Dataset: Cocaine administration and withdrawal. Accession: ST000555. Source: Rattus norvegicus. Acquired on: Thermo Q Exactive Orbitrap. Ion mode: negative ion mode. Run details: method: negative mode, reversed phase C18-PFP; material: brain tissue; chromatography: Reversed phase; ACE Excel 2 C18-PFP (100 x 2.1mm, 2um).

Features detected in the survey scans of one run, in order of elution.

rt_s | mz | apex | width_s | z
81 | 215.1 | 5.9e3 | 2 | -
82 | 656.3 | 3.6e4 | 2 | -
82 | 398.2 | 2.4e4 | 2 | -
82 | 137.0 | 9.0e3 | 2 | -
82 | 499.4 | 8.4e3 | 2 | 1
82 | 273.1 | 1.8e4 | 2 | -
82 | 370.1 | 1.5e4 | 2 | 1
83 | 841.2 | 2.6e4 | 2 | 1
83 | 385.2 | 2.1e4 | 2 | 1
83 | 760.3 | 8.3e3 | 2 | -
83 | 515.1 | 6.2e3 | 4 | -
83 | 344.1 | 3.2e4 | 2 | 1
83 | 883.8 | 2.0e4 | 2 | 1
83 | 964.8 | 9.6e3 | 3 | -
83 | 821.1 | 7.6e3 | 3 | 1
84 | 923.2 | 1.1e4 | 2 | -
84 | 902.1 | 8.3e3 | 2 | 1
84 | 362.1 | 8.0e3 | 2 | -
84 | 401.2 | 2.9e4 | 2 | 1
84 | 274.1 | 2.9e4 | 2 | 1
84 | 188.1 | 2.0e4 | 2 | 1
84 | 662.0 | 1.3e4 | 2 | 1
84 | 358.2 | 1.2e4 | 3 | 1
84 | 116.1 | 9.6e3 | 3 | -
84 | 922.3 | 9.3e3 | 2 | -
84 | 983.0 | 9.2e3 | 2 | -
84 | 581.3 | 8.3e3 | 3 | -
84 | 858.1 | 6.0e3 | 2 | 1
86 | 438.1 | 3.6e4 | 3 | 1
86 | 194.0 | 2.8e4 | 1 | 1
86 | 521.3 | 2.2e4 | 1 | -
86 | 200.2 | 7.0e3 | 2 | -
86 | 433.3 | 6.1e3 | 2 | -
86 | 546.2 | 5.9e3 | 2 | -
86 | 332.2 | 5.7e3 | 3 | 1
86 | 155.1 | 1.4e4 | 2 | -
86 | 306.1 | 7.2e3 | 2 | 1
86 | 329.2 | 2.4e4 | 2 | 1
86 | 197.1 | 9.6e3 | 3 | -
86 | 376.3 | 7.4e3 | 5 | -
